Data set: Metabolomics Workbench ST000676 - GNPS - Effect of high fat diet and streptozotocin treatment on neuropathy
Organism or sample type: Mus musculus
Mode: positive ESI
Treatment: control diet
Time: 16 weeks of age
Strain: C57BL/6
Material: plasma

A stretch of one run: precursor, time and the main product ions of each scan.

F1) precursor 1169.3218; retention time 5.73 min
strong (>30%): 756.5573 757.5616 778.5380 779.5429 780.5533 781.5587 1169.3119
medium (5-30%): 184.0737 802.5333 803.5510 804.5506
weak (<5%): 719.4741

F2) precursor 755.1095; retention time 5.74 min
strong (>30%): 184.0731
medium (5-30%): 185.0773 543.5206 572.4927 752.5111 753.5181
weak (<5%): 613.4966

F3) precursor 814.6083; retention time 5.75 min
strong (>30%): 756.5564
medium (5-30%): 184.0728 814.6058

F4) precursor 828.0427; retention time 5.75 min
strong (>30%): 184.0739 644.4702 645.4795 756.5657 768.4567 769.4731 778.5486 779.5439 802.5356 803.5511 828.0462
medium (5-30%): 619.4672 643.4590 768.4929

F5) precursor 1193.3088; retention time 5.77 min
strong (>30%): 778.5341 852.5535 1193.3192
medium (5-30%): 756.5582 779.5383 780.5491 802.5371 804.5504 830.5720
weak (<5%): 781.5630 803.5358 803.5658 826.5422 853.5715

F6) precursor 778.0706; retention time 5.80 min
strong (>30%): 595.4703 719.4636
medium (5-30%): 146.9810 184.0721 573.4913 703.5781 725.5622 756.5563 757.5632 758.5641
weak (<5%): 776.0588

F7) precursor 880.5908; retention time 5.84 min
strong (>30%): 880.5838
medium (5-30%): 184.0721 603.5297 780.5544
weak (<5%): 521.5161 601.5241 602.5176 781.5640 807.5740 820.5137 836.5161 863.5469 863.5823 863.6227

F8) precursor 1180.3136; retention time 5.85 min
strong (>30%): 725.5565 726.5671 828.5510 829.5605
medium (5-30%): 666.4823 667.4978 769.4714 778.5327 802.5154 802.5475 803.5387
weak (<5%): 770.4704 830.5674 853.5502

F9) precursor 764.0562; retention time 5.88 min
strong (>30%): 184.0725 703.5779 704.5798 705.5848 725.5592 764.0472
medium (5-30%): 542.4866 579.5371 619.4541 623.4966 666.4791 706.5421 726.5491 743.4764

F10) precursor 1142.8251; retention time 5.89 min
strong (>30%): 725.5589 1142.8262
medium (5-30%): 666.4835 703.5735 726.5733 778.5413 782.5762 804.5292 804.5673
weak (<5%): 184.0730 802.5505 803.5356 805.5726 806.5709

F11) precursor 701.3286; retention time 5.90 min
strong (>30%): 184.0736
medium (5-30%): 119.0867 550.4238 684.4622 684.5027
weak (<5%): 684.4776

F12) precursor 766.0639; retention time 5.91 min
strong (>30%): 184.0723 583.4737 703.5766 707.4628 725.5576 726.5618
medium (5-30%): 561.4966 625.5157 666.4812 707.5284 727.5604 756.5577 757.5722 766.0602

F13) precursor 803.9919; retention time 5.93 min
strong (>30%): 184.0728 621.4884 745.4816 745.5585 782.5720 783.5748
medium (5-30%): 146.9811 599.5038 778.5441 779.5392 784.5809
weak (<5%): 185.0757

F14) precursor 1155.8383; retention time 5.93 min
strong (>30%): 725.5633 804.5573 1155.8295
medium (5-30%): 726.5651 756.5564 778.5323 782.5832 783.5923 805.5524 805.5730 828.5766
weak (<5%): 666.4804 745.4973 829.5586

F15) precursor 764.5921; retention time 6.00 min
strong (>30%): 184.0722 623.5049 706.5419
medium (5-30%): 337.2748

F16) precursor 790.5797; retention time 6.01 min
strong (>30%): 732.5570 790.5782
medium (5-30%): 184.0725 369.3524
weak (<5%): 404.3888 649.5135

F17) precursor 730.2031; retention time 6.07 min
strong (>30%): 184.0733
medium (5-30%): 124.9989 185.0777
weak (<5%): 712.5613 712.5897

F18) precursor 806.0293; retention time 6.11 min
strong (>30%): 184.0726
medium (5-30%): 124.9993 184.8568 184.9622 185.1682 496.3415 804.0020
weak (<5%): 86.0970 185.0656 550.3301

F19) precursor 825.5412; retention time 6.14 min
strong (>30%): 825.5482
medium (5-30%): 478.3289 550.3299
weak (<5%): 184.0729 551.3430 623.5068 661.4314 697.4235 697.9331 712.2708 785.4482 806.5703 807.5780 808.5831

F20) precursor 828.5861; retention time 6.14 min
strong (>30%): 645.4866 769.4816
medium (5-30%): 623.5045

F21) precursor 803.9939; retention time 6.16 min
strong (>30%): 184.0720 782.5704 783.5760
medium (5-30%): 621.4869 745.4805 758.5734 784.5759
weak (<5%): 185.0752

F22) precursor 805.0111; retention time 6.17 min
strong (>30%): 184.0729 621.4865 622.4904 745.4768 746.4830 782.5723 783.5762 784.5778
medium (5-30%): 717.5959 758.5653 759.5764 780.5545 781.5607 785.5826

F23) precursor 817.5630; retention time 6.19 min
strong (>30%): 759.5762
medium (5-30%): 184.0721 628.5404 758.5766 783.5729 784.5757 806.5719

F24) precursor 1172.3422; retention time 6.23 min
strong (>30%): 758.5698 780.5569 782.5713 804.5533 1172.3411
medium (5-30%): 184.0721 621.4849 745.4839 759.5732 781.5527 783.5790 805.5552

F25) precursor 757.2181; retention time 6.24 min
strong (>30%): 184.0714
medium (5-30%): 185.0760

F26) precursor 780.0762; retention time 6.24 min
strong (>30%): 184.0718 758.5718 759.5734 760.5763
medium (5-30%): 575.5051 597.4868 721.4732
weak (<5%): 185.0752

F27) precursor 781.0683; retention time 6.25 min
strong (>30%): 184.0726 597.4897 598.4873 721.4784 722.4896 758.5690 759.5784 760.5742 761.5753
medium (5-30%): 146.9794 575.4997 576.5128 621.4916 745.4819

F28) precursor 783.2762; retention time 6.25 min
strong (>30%): 184.0725 185.0750
medium (5-30%): 124.9995 781.0790

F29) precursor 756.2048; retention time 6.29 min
strong (>30%): 184.0724
medium (5-30%): 615.5342
weak (<5%): 185.0736

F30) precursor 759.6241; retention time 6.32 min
strong (>30%): 184.0720 185.0744
medium (5-30%): 124.9992 184.9608 497.3440 757.1548
weak (<5%): 86.0968

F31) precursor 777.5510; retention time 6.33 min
strong (>30%): 777.5486
medium (5-30%): 478.3283 502.3275
weak (<5%): 184.0718 339.2892 575.4977 636.5189 637.4329 649.4247 664.2833 758.5603 759.5759 768.5503 769.5628

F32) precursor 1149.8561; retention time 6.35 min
strong (>30%): 758.5694 759.5812 784.5858
medium (5-30%): 184.0691 522.3531 601.5118 759.6092 760.5830 780.5718 781.5715 782.5706 785.6018 806.5682 809.5836

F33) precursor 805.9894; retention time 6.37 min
strong (>30%): 184.0730 623.5057 747.4975 784.5873 785.5929 786.5908
medium (5-30%): 146.9810 601.5212 747.5815
weak (<5%): 803.9991

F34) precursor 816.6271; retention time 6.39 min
strong (>30%): 758.5722
medium (5-30%): 184.0730
weak (<5%): 808.5896

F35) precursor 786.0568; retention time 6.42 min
strong (>30%): 184.0726 185.0753
medium (5-30%): 124.9992 783.0859
weak (<5%): 186.0770

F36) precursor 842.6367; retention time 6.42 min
strong (>30%): 784.5886 842.6324
medium (5-30%): 184.0730

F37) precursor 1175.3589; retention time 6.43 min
strong (>30%): 784.5847 785.5936
medium (5-30%): 746.5721 747.5807 758.5704 759.5772 780.5552 781.5558 782.5684 786.5993 806.5692 807.5740 808.5767 1175.3591

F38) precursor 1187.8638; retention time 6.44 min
strong (>30%): 784.5899 785.5924 806.5714 807.5750 1187.8685
medium (5-30%): 184.0720 747.4969 808.5804

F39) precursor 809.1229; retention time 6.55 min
strong (>30%): 184.0731
medium (5-30%): 185.0764
weak (<5%): 807.0076

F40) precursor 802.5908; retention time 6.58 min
strong (>30%): 802.5892
medium (5-30%): 184.0725 219.1743 744.5936 772.5914 794.5734
weak (<5%): 611.4968 735.4911 773.5193 773.5742 774.5999 784.5981 785.5814 795.5757

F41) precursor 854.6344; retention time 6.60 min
strong (>30%): 796.5850
medium (5-30%): 184.0729

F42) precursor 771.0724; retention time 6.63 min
strong (>30%): 184.0730 760.5905
medium (5-30%): 185.0766 186.0780 599.5037 723.4968 761.5952 762.5956 763.5930 771.0645

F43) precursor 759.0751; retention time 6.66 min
strong (>30%): 184.0724
medium (5-30%): 185.0758

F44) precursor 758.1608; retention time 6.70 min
strong (>30%): 184.0725
weak (<5%): 185.0753

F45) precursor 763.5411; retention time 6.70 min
strong (>30%): 184.0725 185.0755 186.0771
medium (5-30%): 187.0798 761.1580
weak (<5%): 124.9992

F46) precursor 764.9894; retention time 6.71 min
strong (>30%): 184.0724 185.0749 186.0766
medium (5-30%): 187.0794 579.5366 580.5372
weak (<5%): 762.1662

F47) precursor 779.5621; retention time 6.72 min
strong (>30%): 779.5594
medium (5-30%): 478.3320 504.3438
weak (<5%): 184.0702 577.5225 580.5511 638.4356 638.5462 651.4398 651.9484 739.4579 760.5896 760.6266 761.6163

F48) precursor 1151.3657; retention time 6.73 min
strong (>30%): 760.5885 782.5681
medium (5-30%): 184.0723 723.4960 761.5911 783.5718 1151.3718

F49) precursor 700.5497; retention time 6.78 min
strong (>30%): 337.2740 364.2622 559.5101
medium (5-30%): 460.2855
weak (<5%): 682.5162

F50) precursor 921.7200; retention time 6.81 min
strong (>30%): 834.6055
medium (5-30%): 184.0702

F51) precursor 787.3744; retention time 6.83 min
strong (>30%): 184.0721 185.0746
medium (5-30%): 124.9993 184.9608 785.0972
weak (<5%): 525.3745

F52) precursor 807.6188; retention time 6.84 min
strong (>30%): 184.0721 786.6028 787.6071
medium (5-30%): 788.6080

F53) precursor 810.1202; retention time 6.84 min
strong (>30%): 184.0719
medium (5-30%): 124.9991 184.9605 524.3719 808.0184
weak (<5%): 86.0969 184.8562 185.1669

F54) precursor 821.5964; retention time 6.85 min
strong (>30%): 810.6022
medium (5-30%): 184.0721 649.5129 773.5122 811.6055
weak (<5%): 652.5383

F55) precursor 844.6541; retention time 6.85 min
strong (>30%): 786.6010
medium (5-30%): 184.0712 844.6557

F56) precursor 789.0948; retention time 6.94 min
strong (>30%): 184.0725 185.0757
medium (5-30%): 186.0771

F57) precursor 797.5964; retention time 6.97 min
strong (>30%): 184.0728 786.6035
medium (5-30%): 194.0573 604.5388 608.5707 614.5220 625.5192 628.5401 738.5130 749.5127 787.6125

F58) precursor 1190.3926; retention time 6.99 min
strong (>30%): 786.6016 808.5879 1190.3820
medium (5-30%): 774.6065 787.5953 796.5888 797.5848 809.5862 810.6115
weak (<5%): 184.0724 760.6106 782.5627 811.6133 812.6157

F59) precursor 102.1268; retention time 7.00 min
strong (>30%): 60.0467 102.1273
medium (5-30%): 60.0830

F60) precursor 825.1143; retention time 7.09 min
strong (>30%): 184.0726
medium (5-30%): 185.0753 812.6198 813.6188 814.6227 815.6248 825.1157
